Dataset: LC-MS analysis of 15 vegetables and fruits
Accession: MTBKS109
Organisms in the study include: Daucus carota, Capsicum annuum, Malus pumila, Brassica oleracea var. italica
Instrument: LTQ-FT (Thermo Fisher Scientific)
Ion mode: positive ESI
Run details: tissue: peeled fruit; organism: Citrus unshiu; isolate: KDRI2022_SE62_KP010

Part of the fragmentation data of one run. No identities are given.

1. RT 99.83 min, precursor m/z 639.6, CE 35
282.2/1.00;
283.2/0.44;
333.5/0.49;
335.5/0.14;
371.3/0.15;
372.2/0.27;
389.3/0.30;
390.5/0.20;
391.5/0.12;
407.0/0.11;
408.0/0.14;
408.8/0.19;
565.2/0.11;
567.3/0.16;
581.4/0.15;
595.6/0.92;
597.3/0.14;
612.6/0.15;
613.6/0.26;
622.7/0.38;
623.4/0.33;
624.0/0.14

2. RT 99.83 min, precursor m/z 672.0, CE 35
227.2/0.09;
271.3/0.06;
291.2/0.06;
292.9/0.07;
319.3/0.06;
394.6/0.08;
417.5/0.24;
426.9/0.11;
439.3/0.08;
449.1/0.07;
463.5/0.13;
467.1/0.08;
504.5/0.06;
583.6/0.06;
597.3/0.07;
604.0/0.10;
611.5/0.14;
613.4/0.10;
635.9/0.21;
640.3/0.07;
653.5/1.00;
654.6/0.09

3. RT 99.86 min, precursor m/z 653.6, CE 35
190.9/0.07;
201.0/0.14;
215.0/0.08;
327.2/0.07;
333.3/0.11;
341.4/0.08;
355.3/0.06;
369.3/0.08;
371.2/0.10;
373.3/0.06;
383.4/0.48;
389.4/0.14;
401.3/0.25;
403.3/0.06;
425.1/0.06;
431.2/0.05;
439.3/0.05;
443.5/0.06;
578.5/0.05;
599.5/0.05;
617.4/0.08;
635.4/1.00

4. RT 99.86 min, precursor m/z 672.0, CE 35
236.7/0.08;
265.2/0.10;
321.1/0.10;
322.3/0.12;
351.3/0.08;
365.2/0.08;
379.3/0.10;
398.5/0.09;
411.1/0.10;
463.4/0.08;
481.1/0.12;
496.6/0.11;
508.7/0.09;
541.5/0.11;
567.6/0.10;
581.3/0.08;
590.2/0.10;
598.4/0.08;
611.5/0.19;
614.8/0.09;
653.6/1.00;
654.6/0.19

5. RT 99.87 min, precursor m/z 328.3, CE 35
250.3/0.07;
282.3/1.00;
292.3/0.04;
300.2/0.03;
310.2/0.69

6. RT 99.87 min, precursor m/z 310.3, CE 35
94.9/0.04;
96.9/0.05;
110.9/0.03;
114.0/0.04;
135.1/0.05;
139.0/0.04;
149.1/0.06;
156.0/0.04;
163.0/0.06;
170.1/0.05;
177.1/0.07;
184.2/0.05;
191.1/0.06;
198.2/0.05;
212.2/0.07;
226.2/0.07;
240.2/0.06;
254.3/0.06;
275.3/0.84;
282.2/0.04;
292.3/0.10;
293.2/1.00

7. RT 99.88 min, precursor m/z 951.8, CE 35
315.3/0.04;
431.0/0.20;
433.3/0.06;
447.3/0.05;
449.2/0.05;
505.3/0.04;
578.7/0.07;
619.5/0.04;
631.6/0.04;
685.6/0.03;
697.6/0.09;
701.4/0.09;
743.5/0.03;
779.4/0.03;
812.2/0.05;
819.3/0.04;
836.1/0.04;
893.9/0.05;
933.9/0.07;
935.1/0.05;
935.9/1.00;
952.0/0.04

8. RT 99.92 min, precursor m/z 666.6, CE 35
296.3/0.08;
311.5/0.16;
363.3/0.06;
371.0/0.07;
379.3/0.07;
389.3/0.06;
415.6/0.12;
417.4/0.20;
437.5/0.09;
463.6/0.12;
465.2/0.06;
505.3/0.08;
537.4/0.14;
561.3/0.06;
607.7/0.14;
621.4/0.23;
625.8/0.07;
631.4/0.07;
633.4/0.11;
639.6/0.06;
649.3/1.00;
650.3/0.09

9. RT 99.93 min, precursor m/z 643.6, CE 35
275.4/0.12;
335.4/1.00;
336.4/0.91;
337.4/0.28;
351.3/0.10;
372.7/0.10;
429.0/0.11;
436.2/0.13;
449.4/0.11;
459.3/0.13;
515.3/0.12;
529.3/0.11;
563.2/0.16;
572.8/0.11;
586.3/0.19;
587.1/0.10;
591.1/0.21;
597.9/0.16;
608.6/0.16;
625.7/0.22;
626.8/0.83;
627.5/0.11

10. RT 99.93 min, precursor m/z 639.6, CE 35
337.1/0.05;
345.4/0.05;
369.3/0.15;
371.3/0.22;
373.3/0.05;
387.3/0.16;
389.2/0.93;
403.4/0.05;
406.5/0.15;
407.1/0.32;
411.3/0.04;
419.2/0.05;
429.7/0.09;
435.2/0.08;
463.4/0.07;
527.5/0.05;
551.4/0.07;
579.5/0.06;
603.5/0.12;
611.6/0.39;
621.5/1.00;
622.6/0.05

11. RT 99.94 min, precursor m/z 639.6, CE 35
247.1/0.07;
249.2/0.05;
265.3/0.07;
282.3/0.99;
333.2/0.18;
369.3/0.15;
370.5/0.09;
371.4/0.14;
372.3/0.07;
387.1/0.07;
389.3/0.37;
390.2/0.26;
406.9/0.18;
407.9/0.08;
591.4/0.07;
594.7/1.00;
604.9/0.05;
611.4/0.11;
612.6/0.18;
621.5/0.39;
622.5/0.49;
623.3/0.06

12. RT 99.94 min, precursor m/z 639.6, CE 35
265.2/0.13;
282.3/0.61;
283.3/0.32;
333.5/0.10;
334.8/0.08;
335.4/0.08;
361.2/0.07;
370.5/0.06;
371.4/0.08;
389.4/0.14;
390.4/0.13;
391.4/0.10;
407.0/0.10;
407.9/0.10;
459.2/0.08;
553.5/0.07;
594.5/0.14;
595.7/1.00;
612.9/0.18;
622.6/0.18;
623.4/0.33;
624.6/0.07

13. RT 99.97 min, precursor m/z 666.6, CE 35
311.3/0.19;
345.2/0.08;
347.3/0.07;
377.4/0.08;
389.4/0.09;
407.2/0.14;
409.3/0.08;
415.2/0.24;
457.5/0.22;
479.4/0.12;
529.3/0.08;
553.3/0.09;
569.1/0.10;
581.4/0.08;
593.4/0.09;
595.7/0.13;
597.0/0.14;
624.6/0.08;
625.4/0.21;
631.5/0.22;
635.1/0.08;
649.4/1.00

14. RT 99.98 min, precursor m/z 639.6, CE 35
190.9/0.04;
333.2/0.04;
369.2/0.12;
371.3/0.27;
373.2/0.04;
387.3/0.13;
389.2/1.00;
406.9/0.53;
411.4/0.04;
447.4/0.03;
456.3/0.04;
471.4/0.04;
475.2/0.04;
539.5/0.04;
551.3/0.05;
565.3/0.06;
583.6/0.04;
593.3/0.09;
603.5/0.03;
611.5/0.37;
620.8/0.15;
621.5/0.90

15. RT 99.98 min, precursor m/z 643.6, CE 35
237.5/0.13;
251.5/0.11;
335.4/0.62;
336.5/0.77;
371.0/0.12;
396.4/0.13;
409.5/0.13;
416.5/0.17;
453.3/0.17;
456.1/0.13;
488.9/0.11;
522.9/0.11;
559.5/0.14;
570.6/0.22;
575.3/0.11;
584.3/0.21;
587.7/0.12;
608.3/0.13;
626.2/1.00;
627.2/0.67;
627.8/0.16;
643.7/0.19

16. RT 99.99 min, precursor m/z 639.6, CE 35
247.2/0.09;
282.3/0.99;
333.4/0.12;
335.4/0.05;
369.4/0.17;
370.5/0.05;
371.3/0.13;
372.3/0.07;
373.2/0.05;
387.1/0.05;
389.3/0.41;
390.4/0.23;
406.8/0.22;
407.9/0.20;
573.5/0.07;
594.6/1.00;
605.3/0.07;
611.1/0.09;
611.8/0.10;
612.6/0.11;
621.6/0.49;
622.6/0.61

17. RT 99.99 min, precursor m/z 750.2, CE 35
355.2/0.30;
394.3/0.36;
428.6/0.24;
433.4/0.28;
469.4/0.22;
475.4/0.28;
503.5/0.28;
535.5/0.31;
571.7/0.22;
619.3/0.27;
620.5/0.56;
623.6/0.41;
631.5/0.32;
633.5/0.35;
679.5/1.00;
687.6/0.27;
689.5/0.47;
690.6/0.74;
703.4/0.80;
713.5/0.25;
722.2/0.37;
731.4/0.90

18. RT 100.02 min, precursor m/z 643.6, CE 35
223.1/0.14;
237.0/0.09;
283.4/0.10;
335.4/0.93;
336.5/0.33;
371.4/0.09;
451.5/0.08;
457.3/0.09;
471.1/0.09;
481.1/0.09;
555.4/0.09;
565.5/0.08;
569.1/0.11;
585.6/0.08;
596.8/0.09;
597.7/0.09;
607.4/0.27;
608.1/0.13;
615.6/0.12;
625.4/1.00;
626.6/0.20;
643.6/0.15

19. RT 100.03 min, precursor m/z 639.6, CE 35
203.0/0.04;
249.1/0.06;
283.3/0.06;
319.2/0.04;
329.2/0.04;
369.2/0.12;
371.3/0.22;
373.4/0.04;
387.1/0.07;
388.7/0.12;
389.4/0.74;
405.2/0.03;
406.9/0.35;
419.3/0.04;
509.4/0.04;
563.3/0.07;
603.5/0.04;
604.5/0.04;
607.5/0.06;
611.6/0.32;
621.4/1.00;
622.3/0.06

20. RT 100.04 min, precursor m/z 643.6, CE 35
219.1/0.18;
271.1/0.23;
335.4/0.80;
336.4/0.67;
373.2/0.19;
408.5/0.22;
439.4/0.24;
472.0/0.22;
523.1/0.25;
523.8/0.19;
563.5/0.20;
566.3/0.18;
577.1/0.16;
585.5/0.43;
591.6/0.18;
595.2/0.37;
598.6/0.19;
609.1/0.76;
625.6/0.27;
626.4/1.00;
627.3/0.45;
643.5/0.30

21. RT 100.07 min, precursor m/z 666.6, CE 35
286.2/0.23;
311.3/0.28;
373.0/0.22;
380.9/0.18;
404.2/0.20;
408.3/0.17;
409.2/0.18;
413.3/0.29;
461.6/0.20;
517.0/0.19;
520.3/0.18;
553.5/0.20;
592.6/0.15;
597.3/0.18;
603.2/0.17;
606.5/0.18;
617.3/0.40;
620.3/0.21;
630.2/0.38;
648.0/0.42;
648.6/1.00;
649.4/0.37

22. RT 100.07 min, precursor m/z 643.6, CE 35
220.3/0.11;
239.6/0.08;
307.2/0.09;
308.4/0.11;
333.8/0.06;
335.3/1.00;
336.5/0.16;
361.3/0.08;
372.4/0.06;
373.2/0.14;
374.4/0.08;
395.5/0.08;
441.2/0.07;
483.4/0.07;
565.2/0.09;
573.0/0.06;
583.5/0.17;
585.6/0.09;
611.5/0.08;
625.4/0.73;
626.5/0.13;
627.6/0.06

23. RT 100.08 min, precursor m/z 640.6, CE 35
247.2/0.16;
265.4/0.06;
282.3/0.91;
333.5/0.18;
359.2/0.06;
369.2/0.17;
370.1/0.06;
371.3/0.30;
372.3/0.13;
373.3/0.04;
387.3/0.05;
388.4/0.08;
389.3/0.56;
390.3/0.29;
406.9/0.47;
408.0/0.19;
594.7/1.00;
611.4/0.28;
612.6/0.22;
621.6/1.00;
622.5/0.69;
623.5/0.06

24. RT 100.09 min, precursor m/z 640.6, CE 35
265.2/0.10;
266.5/0.13;
282.3/0.72;
283.3/0.38;
335.4/0.08;
369.3/0.10;
371.2/0.14;
372.5/0.14;
389.3/0.12;
390.4/0.27;
391.3/0.22;
407.8/0.12;
409.0/0.11;
435.2/0.11;
567.3/0.10;
581.2/0.10;
594.5/0.08;
595.7/1.00;
612.4/0.20;
613.5/0.13;
622.5/0.36;
623.6/0.56

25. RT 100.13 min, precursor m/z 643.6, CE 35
266.9/0.06;
282.3/0.06;
308.5/0.13;
309.4/0.09;
335.4/1.00;
336.6/0.16;
339.1/0.05;
353.2/0.05;
356.2/0.05;
392.3/0.06;
410.0/0.05;
439.1/0.06;
551.4/0.07;
555.3/0.05;
568.9/0.08;
585.5/0.22;
597.5/0.10;
598.7/0.05;
607.9/0.08;
625.4/0.76;
626.3/0.10;
643.7/0.11

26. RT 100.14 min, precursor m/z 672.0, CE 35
237.1/0.07;
265.2/0.18;
281.0/0.06;
363.4/0.07;
365.3/0.08;
381.2/0.06;
405.5/0.10;
417.4/0.12;
467.2/0.07;
499.2/0.11;
586.2/0.06;
595.9/0.08;
604.1/0.13;
613.3/0.15;
614.6/0.10;
625.6/0.14;
627.7/0.08;
635.4/0.16;
636.3/0.06;
653.6/1.00;
654.7/0.07;
657.1/0.08

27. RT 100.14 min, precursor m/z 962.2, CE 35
369.0/0.28;
444.3/0.18;
487.4/0.22;
537.6/0.25;
552.4/0.19;
583.5/0.33;
591.1/0.20;
625.5/0.65;
669.3/0.27;
679.3/0.17;
715.4/0.25;
759.2/0.25;
773.8/0.22;
831.7/0.38;
835.8/0.21;
859.3/0.25;
871.3/0.20;
903.8/0.38;
925.1/0.27;
927.7/0.21;
943.9/1.00;
944.8/0.23

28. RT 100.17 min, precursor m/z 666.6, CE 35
253.0/0.12;
389.4/0.19;
390.1/0.15;
407.4/0.22;
517.3/0.19;
563.3/0.14;
564.9/0.19;
579.4/0.13;
583.5/0.13;
591.2/0.13;
592.4/0.37;
594.3/0.19;
606.9/0.14;
619.4/0.41;
623.3/0.14;
632.2/0.24;
636.7/0.21;
640.8/0.20;
649.7/0.19;
650.6/1.00;
651.4/0.29;
653.6/0.22

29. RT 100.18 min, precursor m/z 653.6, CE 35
201.0/0.09;
229.0/0.10;
265.4/0.05;
327.3/0.09;
369.3/0.12;
371.3/0.08;
381.6/0.06;
383.4/0.35;
389.3/0.06;
401.3/0.17;
431.3/0.07;
439.3/0.08;
443.4/0.10;
447.4/0.06;
523.3/0.06;
579.4/0.08;
591.8/0.07;
599.6/0.06;
618.4/0.06;
619.2/0.07;
635.4/1.00;
636.4/0.08

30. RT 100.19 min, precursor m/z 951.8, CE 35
301.2/0.05;
431.0/0.12;
448.9/0.04;
553.3/0.03;
581.6/0.10;
617.3/0.04;
671.4/0.03;
677.7/0.05;
683.4/0.04;
689.7/0.05;
701.6/0.05;
731.8/0.04;
743.4/0.03;
745.8/0.09;
753.5/0.03;
877.7/0.05;
915.6/0.03;
919.4/0.04;
933.6/0.07;
935.7/1.00

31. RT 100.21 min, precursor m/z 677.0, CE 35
271.1/0.15;
337.3/0.15;
397.3/0.17;
474.2/0.16;
543.2/0.24;
562.2/0.15;
588.5/0.18;
602.1/0.18;
603.3/0.19;
615.9/0.34;
616.9/0.32;
618.4/0.32;
619.6/0.48;
622.9/0.18;
630.2/0.28;
631.5/0.55;
640.8/0.42;
641.5/0.19;
642.7/0.17;
643.5/0.22;
658.3/1.00;
659.5/0.37

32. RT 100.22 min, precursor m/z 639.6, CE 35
282.3/0.49;
283.4/0.26;
333.4/0.45;
335.3/0.23;
369.4/0.13;
371.2/0.17;
372.7/0.11;
389.1/0.17;
390.2/0.38;
391.2/0.30;
406.7/0.16;
407.5/0.22;
408.9/0.21;
553.2/0.12;
565.1/0.12;
594.7/0.15;
595.6/0.67;
605.6/0.13;
612.5/0.20;
613.4/0.18;
622.5/0.48;
623.6/1.00

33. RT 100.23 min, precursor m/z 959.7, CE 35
377.3/0.21;
506.4/0.24;
508.7/0.22;
571.5/0.27;
575.3/0.22;
662.6/0.18;
703.4/0.18;
767.7/0.28;
856.8/0.25;
871.8/0.19;
881.9/0.17;
882.7/0.20;
892.6/0.40;
897.9/0.79;
898.8/0.60;
913.6/0.24;
923.4/1.00;
925.4/0.16;
928.3/0.17;
941.1/0.48;
941.9/0.44;
959.7/0.43

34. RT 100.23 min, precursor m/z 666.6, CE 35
283.4/0.24;
310.3/0.18;
311.4/0.18;
373.3/0.14;
389.4/0.16;
458.6/0.17;
501.3/0.15;
547.7/0.16;
559.1/0.13;
567.1/0.13;
580.2/0.15;
583.3/0.12;
588.2/0.11;
619.3/0.30;
621.6/0.23;
622.7/0.15;
632.6/0.21;
633.3/0.28;
634.4/0.18;
649.4/0.15;
650.4/1.00;
651.3/0.31

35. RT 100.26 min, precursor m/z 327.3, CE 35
130.9/0.03;
141.3/0.03;
142.0/0.03;
146.0/0.05;
156.0/0.03;
226.9/0.03;
228.0/0.08;
249.3/0.07;
250.2/0.09;
282.2/0.56;
292.3/0.09;
297.2/0.06;
300.3/0.07;
310.2/1.00

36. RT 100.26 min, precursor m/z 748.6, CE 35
350.1/0.17;
459.3/0.17;
479.4/0.14;
501.4/0.15;
505.1/0.20;
557.5/0.18;
598.7/0.16;
620.5/0.14;
660.6/0.21;
664.4/0.25;
685.3/0.32;
687.8/0.26;
688.5/0.29;
689.3/0.38;
699.5/0.32;
703.7/0.33;
705.8/0.20;
729.6/0.80;
730.4/1.00;
731.2/0.30;
733.3/0.19;
748.6/0.18

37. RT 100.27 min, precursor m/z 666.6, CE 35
311.4/0.61;
312.7/0.25;
324.3/0.16;
364.5/0.17;
398.4/0.21;
407.1/0.17;
415.4/0.28;
484.3/0.19;
504.4/0.18;
522.2/0.18;
523.4/0.17;
594.2/0.23;
596.7/0.19;
599.6/0.18;
601.5/0.21;
608.4/0.18;
622.2/1.00;
623.3/0.44;
632.5/0.27;
636.4/0.58;
649.9/0.67;
650.8/0.94

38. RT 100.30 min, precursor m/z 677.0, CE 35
205.1/0.11;
305.3/0.11;
359.4/0.10;
393.5/0.13;
461.6/0.13;
473.3/0.18;
495.4/0.11;
505.5/0.10;
515.2/0.10;
547.3/0.15;
588.6/0.11;
589.4/0.10;
603.3/0.26;
616.6/0.10;
617.5/0.32;
619.5/0.11;
630.5/0.16;
633.7/0.12;
640.7/0.19;
641.6/0.15;
658.4/1.00;
659.5/0.67

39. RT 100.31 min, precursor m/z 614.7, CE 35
271.1/0.05;
315.3/0.04;
415.3/0.11;
572.2/0.19;
573.3/0.08;
579.2/0.04;
597.2/1.00

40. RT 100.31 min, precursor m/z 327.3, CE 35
117.0/0.03;
130.7/0.05;
132.0/0.03;
142.0/0.04;
145.0/0.04;
155.0/0.04;
213.8/0.03;
228.0/0.04;
249.1/0.03;
250.2/0.21;
282.3/0.56;
286.3/0.04;
292.3/0.06;
297.1/0.03;
300.3/0.11;
310.2/1.00

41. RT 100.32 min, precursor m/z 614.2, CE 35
209.0/0.04;
305.6/0.05;
307.4/0.14;
315.2/0.05;
333.4/0.05;
353.2/0.06;
415.2/0.20;
509.3/0.04;
515.9/0.04;
539.3/0.04;
540.6/0.04;
553.5/0.07;
555.3/0.05;
564.3/0.04;
572.3/0.43;
573.4/0.09;
577.6/0.07;
579.0/0.06;
585.9/0.04;
595.3/0.14;
596.4/0.39;
597.4/1.00

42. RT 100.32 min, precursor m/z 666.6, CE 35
265.1/0.24;
295.0/0.46;
299.2/0.33;
309.9/0.19;
372.9/0.20;
389.3/0.24;
390.7/0.19;
417.7/0.21;
470.8/0.17;
519.6/0.20;
579.2/0.19;
580.5/0.30;
603.0/0.19;
605.3/0.17;
609.4/0.22;
610.9/0.17;
619.6/0.17;
632.7/0.26;
636.1/0.17;
649.8/0.64;
650.6/1.00;
651.4/0.79

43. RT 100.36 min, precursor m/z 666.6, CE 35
311.5/0.19;
389.3/0.25;
403.5/0.17;
406.8/0.15;
414.8/0.11;
421.2/0.11;
433.3/0.10;
445.5/0.19;
465.5/0.22;
479.1/0.12;
533.0/0.11;
579.3/0.14;
593.5/0.19;
599.8/0.13;
600.5/0.15;
607.4/0.13;
609.5/0.20;
611.5/0.11;
621.5/0.25;
631.7/0.12;
649.6/1.00;
650.5/0.11

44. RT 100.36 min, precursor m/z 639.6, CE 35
205.1/0.06;
287.2/0.04;
311.4/0.06;
341.2/0.03;
369.1/0.09;
371.3/0.29;
373.4/0.03;
387.2/0.11;
389.3/0.70;
406.4/0.15;
407.1/0.20;
439.5/0.03;
563.0/0.03;
565.5/0.05;
579.5/0.04;
595.2/0.06;
603.5/0.05;
611.5/0.32;
621.5/1.00

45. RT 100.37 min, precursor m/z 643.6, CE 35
184.9/0.11;
219.2/0.17;
271.9/0.11;
308.5/0.13;
335.4/1.00;
336.5/0.69;
337.4/0.47;
390.3/0.14;
459.2/0.15;
545.5/0.13;
566.8/0.17;
585.3/0.11;
586.1/0.12;
598.2/0.13;
601.6/0.11;
608.6/0.39;
609.5/0.22;
612.1/0.11;
625.4/0.13;
626.5/0.97;
627.2/0.81;
643.7/0.59

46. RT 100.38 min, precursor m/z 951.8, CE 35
431.0/0.32;
431.9/0.05;
433.3/0.04;
450.4/0.05;
466.4/0.05;
631.4/0.08;
666.2/0.03;
683.6/0.12;
697.6/0.22;
698.5/0.09;
701.4/0.09;
759.4/0.04;
769.6/0.03;
831.2/0.07;
836.7/0.04;
848.5/0.04;
878.6/0.04;
892.6/0.10;
933.5/0.06;
934.9/0.13;
935.7/0.66;
936.8/1.00

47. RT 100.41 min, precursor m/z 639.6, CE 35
201.0/0.04;
205.0/0.04;
215.1/0.06;
249.2/0.04;
369.3/0.25;
371.3/0.23;
373.3/0.10;
387.2/0.08;
388.7/0.10;
389.3/0.99;
406.3/0.18;
406.9/0.42;
409.3/0.05;
429.6/0.06;
449.3/0.05;
453.4/0.05;
463.2/0.04;
551.5/0.05;
579.4/0.05;
611.6/0.34;
620.9/0.31;
621.6/1.00

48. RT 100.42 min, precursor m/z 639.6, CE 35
205.2/0.07;
282.3/0.53;
311.4/0.08;
333.4/0.29;
369.3/0.17;
370.6/0.13;
371.3/0.27;
372.3/0.15;
388.2/0.06;
389.3/0.64;
390.4/0.49;
406.9/0.41;
407.9/0.13;
566.3/0.06;
573.1/0.09;
591.6/0.08;
594.7/0.46;
611.5/0.34;
612.5/0.29;
621.5/0.73;
622.5/1.00;
623.3/0.06

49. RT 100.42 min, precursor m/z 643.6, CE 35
209.0/0.10;
219.1/0.12;
235.0/0.10;
327.2/0.10;
335.5/0.74;
336.4/0.99;
337.4/0.19;
347.6/0.20;
355.3/0.10;
411.1/0.12;
477.3/0.11;
505.8/0.15;
552.4/0.12;
570.6/0.11;
581.3/0.16;
595.1/0.26;
598.9/0.10;
600.8/0.13;
608.8/0.12;
626.4/1.00;
627.5/0.46;
643.8/0.19

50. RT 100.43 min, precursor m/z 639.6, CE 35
282.1/0.44;
283.4/0.27;
333.4/0.56;
334.5/0.16;
370.3/0.21;
371.2/0.17;
372.3/0.17;
389.3/0.22;
390.3/0.24;
391.3/0.21;
406.8/0.15;
407.9/0.30;
409.1/0.16;
567.4/0.24;
581.3/0.15;
592.2/0.16;
594.9/0.21;
595.7/0.39;
612.7/0.30;
613.6/0.25;
622.5/0.74;
623.6/1.00

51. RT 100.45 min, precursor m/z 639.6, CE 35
186.8/0.03;
205.2/0.04;
216.9/0.03;
283.4/0.03;
311.3/0.04;
341.1/0.04;
369.3/0.15;
371.4/0.21;
373.2/0.05;
388.8/0.12;
389.4/0.57;
405.6/0.03;
406.8/0.41;
429.8/0.06;
449.2/0.04;
507.4/0.03;
549.5/0.04;
572.6/0.03;
579.2/0.04;
603.5/0.05;
611.5/0.30;
621.4/1.00

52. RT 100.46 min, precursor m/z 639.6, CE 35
201.0/0.06;
249.3/0.07;
282.3/0.67;
283.2/0.06;
333.4/0.12;
354.4/0.07;
369.4/0.11;
370.6/0.10;
371.3/0.26;
372.3/0.23;
388.2/0.06;
389.3/0.64;
390.3/0.40;
406.4/0.09;
407.1/0.17;
412.3/0.06;
587.3/0.08;
594.7/0.69;
611.5/0.27;
612.7/0.47;
621.5/0.43;
622.5/1.00

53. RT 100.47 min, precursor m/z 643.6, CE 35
197.0/0.07;
300.3/0.14;
309.3/0.09;
335.5/0.63;
336.4/0.47;
337.5/0.29;
349.9/0.11;
363.3/0.09;
459.4/0.14;
542.2/0.07;
573.4/0.09;
585.7/0.29;
595.6/0.10;
598.3/0.14;
599.6/0.15;
603.4/0.11;
608.5/0.15;
609.2/0.08;
625.4/0.07;
626.7/1.00;
627.7/0.14;
644.0/0.11

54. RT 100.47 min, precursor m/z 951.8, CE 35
351.5/0.10;
391.3/0.04;
431.2/0.22;
449.1/0.12;
503.1/0.08;
533.3/0.07;
570.7/0.04;
599.3/0.05;
669.7/0.06;
697.1/0.09;
697.8/0.06;
701.5/0.12;
710.4/0.04;
765.5/0.07;
803.5/0.05;
824.0/0.05;
865.2/0.05;
867.9/0.05;
933.6/0.33;
935.3/0.24;
935.9/1.00;
951.7/0.21

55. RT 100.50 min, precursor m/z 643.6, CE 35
299.3/0.06;
308.3/0.08;
335.5/1.00;
336.4/0.35;
337.1/0.06;
371.5/0.06;
389.4/0.09;
455.5/0.08;
475.5/0.06;
477.0/0.07;
555.5/0.14;
569.5/0.08;
581.4/0.09;
583.6/0.08;
585.4/0.16;
597.7/0.08;
599.4/0.10;
616.1/0.09;
624.7/0.07;
625.6/0.37;
626.5/0.07;
643.6/0.21

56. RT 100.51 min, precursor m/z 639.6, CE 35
247.2/0.07;
282.3/0.52;
331.2/0.07;
333.4/0.29;
369.4/0.13;
370.5/0.11;
371.3/0.44;
372.3/0.07;
387.2/0.09;
389.2/0.79;
390.2/0.55;
407.0/0.49;
408.0/0.17;
429.8/0.09;
580.3/0.08;
591.1/0.07;
594.7/0.58;
611.6/0.39;
612.7/0.32;
621.5/0.79;
622.6/1.00;
623.5/0.11

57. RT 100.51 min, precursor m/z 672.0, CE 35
265.3/0.08;
351.5/0.11;
365.4/0.18;
430.2/0.08;
449.5/0.07;
465.4/0.07;
469.1/0.07;
537.4/0.08;
541.1/0.08;
564.4/0.08;
581.4/0.12;
583.5/0.08;
597.4/0.09;
604.2/0.10;
612.5/0.14;
613.8/0.09;
625.7/0.15;
635.6/0.21;
636.5/0.09;
639.5/0.08;
653.5/1.00;
654.5/0.33

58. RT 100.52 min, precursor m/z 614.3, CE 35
221.1/0.10;
223.0/0.05;
262.1/0.04;
264.8/0.05;
307.3/0.12;
308.4/0.03;
309.2/0.05;
315.2/0.05;
325.4/0.03;
327.3/0.04;
371.3/0.07;
415.3/1.00;
476.3/0.04;
510.5/0.06;
553.4/0.06;
567.9/0.07;
572.2/0.36;
573.5/0.08;
582.5/0.05;
595.5/0.21;
596.5/0.36;
597.4/0.75

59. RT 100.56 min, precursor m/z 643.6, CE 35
282.4/0.06;
308.3/0.08;
309.5/0.05;
333.4/0.04;
335.4/1.00;
336.4/0.28;
391.3/0.04;
392.3/0.05;
409.7/0.04;
497.3/0.07;
527.1/0.05;
533.6/0.04;
541.3/0.05;
562.3/0.04;
569.8/0.06;
583.5/0.04;
585.7/0.12;
598.0/0.06;
607.7/0.11;
625.4/0.38;
626.6/0.15;
643.8/0.08

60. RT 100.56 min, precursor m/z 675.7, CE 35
223.1/0.08;
369.2/0.06;
383.1/0.09;
459.5/0.07;
469.4/0.13;
485.6/0.06;
487.3/0.09;
545.2/0.07;
557.3/0.07;
587.6/0.08;
608.3/0.08;
615.7/0.11;
617.4/0.17;
621.5/0.07;
629.7/0.06;
631.6/0.07;
639.6/0.15;
641.4/0.07;
643.2/0.06;
657.5/1.00;
658.4/0.06;
675.7/0.13

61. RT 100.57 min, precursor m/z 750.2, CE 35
249.2/0.15;
381.2/0.18;
385.2/0.16;
405.4/0.17;
520.6/0.15;
541.0/0.17;
547.5/0.15;
549.9/0.19;
575.6/0.19;
661.4/0.28;
662.4/0.15;
665.2/0.18;
675.4/0.23;
679.4/0.93;
689.4/0.53;
691.2/0.17;
701.4/0.19;
703.5/0.33;
713.4/0.42;
721.4/0.16;
731.5/1.00;
732.4/0.41

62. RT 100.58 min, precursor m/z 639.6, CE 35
249.5/0.06;
282.2/0.22;
300.9/0.05;
312.4/0.06;
333.4/0.20;
359.3/0.07;
369.4/0.21;
371.3/0.30;
372.4/0.07;
374.2/0.06;
387.0/0.11;
388.2/0.06;
389.3/0.78;
390.3/0.28;
391.3/0.06;
406.8/0.29;
407.9/0.18;
594.6/0.26;
611.5/0.47;
612.5/0.34;
621.5/1.00;
622.5/0.85

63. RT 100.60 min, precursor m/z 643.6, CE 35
282.1/0.05;
308.6/0.05;
335.4/1.00;
336.5/0.33;
372.0/0.05;
375.5/0.05;
434.4/0.05;
511.5/0.05;
513.3/0.06;
544.0/0.05;
562.6/0.06;
569.1/0.07;
583.4/0.16;
585.6/0.07;
589.4/0.05;
597.7/0.13;
598.8/0.07;
607.5/0.06;
611.2/0.06;
625.5/0.43;
626.5/0.12;
643.7/0.15
